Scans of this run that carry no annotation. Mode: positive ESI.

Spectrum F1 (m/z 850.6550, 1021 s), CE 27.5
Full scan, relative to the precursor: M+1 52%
71.086 Th / 26
86.097 Th / 27
87.122 Th / 25
91.951 Th / 100
142.011 Th / 29
146.982 Th / 51
184.074 Th / 30
296.064 Th / 30
420.955 Th / 28
475.503 Th / 29
487.723 Th / 29
516.434 Th / 29
691.281 Th / 28

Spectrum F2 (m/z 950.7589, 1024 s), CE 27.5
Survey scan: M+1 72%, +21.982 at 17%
71.086 Th / 37
85.101 Th / 60
91.954 Th / 100
270.944 Th / 27
591.572 Th / 56
630.901 Th / 31
669.354 Th / 30
731.505 Th / 27

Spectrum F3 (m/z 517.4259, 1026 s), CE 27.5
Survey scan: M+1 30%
57.070 Th / 42
81.070 Th / 42
91.950 Th / 100
93.070 Th / 43
95.086 Th / 98
109.102 Th / 59
128.884 Th / 28
139.043 Th / 29

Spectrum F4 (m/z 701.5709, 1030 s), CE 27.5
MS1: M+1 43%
91.951 Th / 37
95.086 Th / 12
146.826 Th / 9
159.041 Th / 11
183.176 Th / 15
439.380 Th / 12
479.410 Th / 22
496.606 Th / 10
501.387 Th / 12
663.508 Th / 11
701.571 Th / 100

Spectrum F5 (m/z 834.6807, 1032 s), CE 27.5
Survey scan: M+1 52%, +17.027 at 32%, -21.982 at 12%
86.030 Th / 2
91.952 Th / 10
164.009 Th / 3
184.074 Th / 13
195.238 Th / 2
202.214 Th / 3
215.862 Th / 3
724.437 Th / 3
834.683 Th / 100

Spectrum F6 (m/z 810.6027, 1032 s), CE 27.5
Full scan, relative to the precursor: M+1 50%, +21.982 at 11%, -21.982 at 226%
71.076 Th / 4
76.959 Th / 4
86.097 Th / 7
89.888 Th / 4
91.949 Th / 12
146.983 Th / 8
184.074 Th / 100
228.914 Th / 4

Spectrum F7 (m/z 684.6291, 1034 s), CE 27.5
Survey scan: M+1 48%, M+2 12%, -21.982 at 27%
76.069 Th / 6
91.950 Th / 15
151.165 Th / 5
269.093 Th / 4
274.874 Th / 4
409.257 Th / 5
682.935 Th / 5
684.628 Th / 100

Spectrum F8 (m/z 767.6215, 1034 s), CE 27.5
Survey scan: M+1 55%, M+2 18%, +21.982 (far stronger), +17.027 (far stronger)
56.009 Th / 33
91.949 Th / 100
91.955 Th / 84
201.127 Th / 36
408.075 Th / 40
721.384 Th / 40

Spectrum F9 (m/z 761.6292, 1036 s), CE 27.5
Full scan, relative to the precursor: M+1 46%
91.949 Th / 10
95.086 Th / 6
140.836 Th / 4
184.074 Th / 100
185.078 Th / 15
200.767 Th / 4
489.395 Th / 5
495.443 Th / 7
533.416 Th / 7
561.447 Th / 5
564.445 Th / 5
710.162 Th / 4
761.629 Th / 27

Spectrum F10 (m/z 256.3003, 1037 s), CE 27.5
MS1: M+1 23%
60.081 Th / 1
256.301 Th / 100

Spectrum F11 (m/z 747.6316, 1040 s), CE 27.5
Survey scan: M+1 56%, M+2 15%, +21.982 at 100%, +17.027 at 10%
65.091 Th / 4
67.001 Th / 4
91.953 Th / 16
219.175 Th / 7
233.118 Th / 100
365.213 Th / 7
421.276 Th / 7
477.339 Th / 19
485.405 Th / 7
512.621 Th / 5
577.708 Th / 5
582.479 Th / 5
592.751 Th / 5

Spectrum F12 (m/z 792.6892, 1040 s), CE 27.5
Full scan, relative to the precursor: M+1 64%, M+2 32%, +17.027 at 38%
63.038 Th / 8
91.950 Th / 39
232.773 Th / 10
233.118 Th / 100
262.174 Th / 9
264.904 Th / 10
280.706 Th / 11
305.759 Th / 10
322.749 Th / 11
363.205 Th / 11
421.279 Th / 13
477.339 Th / 10
485.399 Th / 21
532.199 Th / 12

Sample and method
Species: Mus musculus
Acquired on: Thermo Q Exactive Orbitrap
Material: blood plasma
Medium: linoleic acid-enriched diet
Treatment: dimethyl fumarate
This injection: chromatography: Reversed phase; Thermo Acclaim C30 (150 x 2.1mm,3um); diet: LA; sample source: Plasma
Title: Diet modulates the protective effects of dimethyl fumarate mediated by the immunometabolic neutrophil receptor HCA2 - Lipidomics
